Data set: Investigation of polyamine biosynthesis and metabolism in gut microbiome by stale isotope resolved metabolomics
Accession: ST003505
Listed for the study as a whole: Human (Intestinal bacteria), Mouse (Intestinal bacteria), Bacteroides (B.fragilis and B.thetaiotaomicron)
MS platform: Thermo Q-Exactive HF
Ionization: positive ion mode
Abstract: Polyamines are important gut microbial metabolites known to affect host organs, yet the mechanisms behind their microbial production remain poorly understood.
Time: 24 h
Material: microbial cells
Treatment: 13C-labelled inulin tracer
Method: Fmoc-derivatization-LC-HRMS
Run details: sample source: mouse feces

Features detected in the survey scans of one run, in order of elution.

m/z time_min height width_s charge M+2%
147.0763 1.23 1.4e6 5 1 -
130.1227 1.23 1.3e6 5 - -
115.0504 1.23 6.2e5 5 - -
85.0653 1.24 1.0e6 11 1 -
104.0709 1.24 7.6e5 5 - -
301.0579 1.24 6.8e5 306 - -
149.0448 1.24 6.5e5 2 - -
101.0964 1.24 1.8e6 23 - -
132.0654 1.24 1.7e6 5 - -
149.9773 1.24 7.4e5 36 - -
245.0948 1.24 7.1e5 10 - -
130.1549 1.24 6.4e5 4 - -
136.0214 1.26 2.2e6 4 - -
98.5124 1.26 5.4e5 37 - -
108.0527 1.26 1.1e6 37 - -
149.0447 1.26 5.5e5 1 - -
128.9508 1.27 1.7e6 7 - -
80.0500 1.27 1.4e6 34 - -
102.0916 1.27 8.4e5 30 - -
130.1539 1.27 7.4e5 6 - -
106.9922 1.27 5.5e5 10 - -
101.0964 1.28 1.7e6 2 - -
300.0602 1.28 9.0e5 240 - -
187.1439 1.28 1.4e6 5 1 -
135.1167 1.28 1.3e6 7 - -
201.1595 1.29 3.7e6 5 1 -
136.0214 1.29 2.0e6 4 - -
116.0527 1.29 2.0e6 106 - -
130.1227 1.29 1.2e6 4 - -
180.0145 1.29 6.3e5 5 - -
83.0860 1.30 8.6e5 37 - -
87.0809 1.30 9.2e5 33 1 -
88.0761 1.31 8.1e5 26 1 -
149.0447 1.31 5.7e5 3 - -
355.0692 1.32 6.4e5 304 - -
101.0964 1.32 1.7e6 8 - -
279.1335 1.32 1.0e6 7 1 -
157.0970 1.33 8.6e5 5 1 -
79.0548 1.34 2.0e6 5 - -
128.9508 1.34 1.3e6 4 - -
149.0447 1.34 5.6e5 2 - -
115.0391 1.35 1.0e6 4 - -
281.1492 1.35 7.3e5 7 1 -
137.0596 1.35 6.1e5 8 1 -
114.0915 1.36 2.7e6 9 - -
130.1227 1.36 1.3e6 3 - -
88.0761 1.36 1.2e6 19 - -
294.0829 1.36 8.6e5 5 1 -
157.9905 1.36 6.0e5 8 - -
188.0680 1.36 5.3e5 5 - -
136.0214 1.36 2.1e6 5 - -
215.1751 1.36 1.3e6 5 - -
137.1323 1.36 1.1e6 25 - -
130.1541 1.36 8.2e5 7 - -
131.0490 1.37 9.3e5 5 1 -
91.0394 1.38 2.0e6 8 - -
257.9919 1.38 1.1e6 5 - -
106.9922 1.38 5.8e5 30 - -
81.0704 1.38 2.4e6 3 - -
243.1825 1.38 2.1e6 6 2 -
107.0526 1.38 1.2e6 5 1 -
130.9663 1.38 7.9e5 3 - -
102.0916 1.39 8.3e5 3 - -
149.0595 1.39 8.1e5 6 1 -
221.0917 1.40 1.2e6 9 - -
133.0858 1.40 5.5e5 7 - -
240.1801 1.41 2.0e6 5 - -
130.1542 1.41 7.3e5 9 - -
218.1076 1.41 7.1e5 5 - -
251.1498 1.42 2.1e6 6 1 -
209.0918 1.42 1.8e6 6 - -
128.9508 1.42 1.4e6 4 - -
112.0758 1.42 1.4e6 2 - -
219.1336 1.42 1.3e6 6 1 -
111.1170 1.42 6.6e5 239 - -
227.1022 1.42 3.5e6 7 1 -
101.0964 1.42 1.9e6 3 - -
130.0080 1.42 8.8e5 26 - -
149.0448 1.42 6.3e5 5 - -
186.1850 1.43 5.6e5 6 - -
302.1957 1.43 3.1e6 5 - -
229.1043 1.43 1.6e6 4 1 -
249.0842 1.43 1.4e6 5 1 -
121.0842 1.43 1.2e6 2 - -
113.0963 1.44 6.0e5 16 1 -
79.0548 1.45 2.2e6 3 - -
112.0759 1.45 1.9e6 4 1 -
303.1991 1.45 5.2e5 6 - -
114.0915 1.46 2.7e6 33 - -
81.0704 1.46 2.7e6 8 - -
91.0394 1.46 2.1e6 4 - -
115.1119 1.46 1.3e6 26 - -
95.0859 1.46 7.3e5 51 - -
105.0371 1.46 5.2e5 5 - -
157.9905 1.46 5.1e5 14 - -
371.1006 1.46 3.3e6 405 - -
149.0447 1.46 6.4e5 2 - -
101.0964 1.47 1.6e6 4 1 -
270.1920 1.47 7.9e5 8 1 -
170.0421 1.47 5.2e5 7 - -
